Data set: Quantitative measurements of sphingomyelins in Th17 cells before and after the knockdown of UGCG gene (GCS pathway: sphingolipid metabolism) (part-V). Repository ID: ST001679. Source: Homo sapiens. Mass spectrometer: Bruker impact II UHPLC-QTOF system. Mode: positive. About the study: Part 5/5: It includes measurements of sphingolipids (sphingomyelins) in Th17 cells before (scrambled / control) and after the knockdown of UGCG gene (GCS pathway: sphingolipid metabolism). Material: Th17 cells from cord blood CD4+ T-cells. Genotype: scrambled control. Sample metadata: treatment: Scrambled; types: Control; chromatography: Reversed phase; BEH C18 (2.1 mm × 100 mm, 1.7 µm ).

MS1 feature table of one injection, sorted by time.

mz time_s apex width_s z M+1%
482.366 179 4.6e3 7 1 26
908.545 179 3.5e3 4 1 72
645.190 179 2.1e3 4 1 34
727.243 179 1.3e3 5 1 52
227.162 179 1.1e3 6 - -
693.190 179 6.7e3 4 1 34
509.276 179 6.3e3 4 1 35
566.242 179 6.2e3 4 1 31
669.190 179 5.2e3 4 1 37
545.347 179 5.2e3 4 1 44
607.269 179 4.9e3 4 1 37
525.250 179 3.1e3 4 1 39
612.224 179 2.7e3 4 1 33
532.352 179 2.3e3 4 1 39
628.197 179 1.8e3 4 1 34
547.232 179 1.7e3 4 1 27
624.295 179 1.5e3 4 1 39
673.188 179 1.4e3 4 1 44
531.258 179 1.3e3 4 1 37
723.388 179 1.3e3 4 1 40
529.379 179 1.0e3 5 - -
507.366 179 9.6e2 6 2 78
864.520 180 3.6e3 5 1 61
560.383 180 2.5e3 4 1 39
665.323 180 1.3e3 4 1 45
454.371 180 1.2e3 7 - -
547.327 180 1.0e3 3 - -
438.340 180 4.3e3 7 1 29
520.336 180 2.2e3 9 1 47
525.470 180 1.8e3 4 1 38
530.286 180 1.0e3 4 - -
468.990 181 8.2e3 4 1 24
458.345 181 7.9e3 6 1 31
820.495 181 3.3e3 4 1 54
214.214 181 2.8e3 6 - -
510.016 181 1.8e3 4 - -
355.243 181 1.5e3 8 - -
536.387 181 1.4e3 9 2 66
512.014 181 1.1e3 4 - -
776.469 181 2.8e3 4 1 50
394.315 181 2.7e3 8 1 28
578.434 181 2.1e3 5 2 68
386.230 181 2.0e3 16 - -
463.341 181 1.5e3 6 2 59
514.374 181 1.4e3 9 - -
485.352 181 1.3e3 7 2 68
414.319 182 3.2e3 6 1 27
256.261 182 2.6e3 5 1 30
305.267 182 2.3e3 8 1 25
377.287 182 2.2e3 7 - -
864.621 182 1.3e3 5 1 39
397.293 182 1.2e3 8 - -
358.365 182 1.2e3 4 - -
289.235 182 9.5e2 10 - -
732.443 182 2.4e3 4 1 45
333.262 182 2.1e3 8 1 27
441.326 182 1.9e3 5 2 34
492.361 182 1.7e3 11 2 57
378.292 182 1.6e3 5 2 45
558.399 182 1.4e3 8 2 64
327.210 182 1.1e3 17 - -
327.192 182 1.0e3 8 - -
283.222 183 2.2e3 8 1 29
820.594 183 1.9e3 5 1 42
736.516 183 1.4e3 7 - -
299.196 183 1.1e3 6 - -
388.320 183 1.1e3 5 - -
514.875 183 1.1e3 11 - -
284.329 183 1.0e4 5 1 24
314.339 183 7.0e3 4 1 20
352.244 183 3.5e3 9 1 24
227.199 183 2.5e3 9 - -
470.348 183 1.7e3 11 2 60
358.239 183 1.2e3 7 - -
780.543 183 1.1e3 6 - -
318.244 183 1.1e3 5 - -
311.292 184 7.9e3 6 1 23
311.217 184 1.9e3 8 - -
349.249 184 1.7e3 6 - -
340.226 184 1.7e3 5 - -
283.261 184 1.6e3 43 - -
688.417 184 1.5e3 5 1 55
692.490 184 1.5e3 8 - -
419.314 184 1.2e3 8 2 48
360.336 184 1.2e3 8 - -
350.289 184 1.1e3 10 - -
386.210 184 6.7e3 5 - -
732.543 184 5.5e3 6 1 39
261.241 184 4.9e3 7 - -
370.236 184 4.2e3 5 - -
330.244 184 3.7e3 5 1 35
776.568 184 3.2e3 6 1 41
370.293 184 2.6e3 5 - -
351.742 184 2.6e3 5 - -
356.199 184 2.1e3 5 1 31
443.217 184 1.9e3 5 - -
300.233 184 1.2e3 4 - -
644.390 184 1.0e3 5 1 50
326.266 185 4.9e3 5 1 23
331.222 185 3.9e3 5 1 22
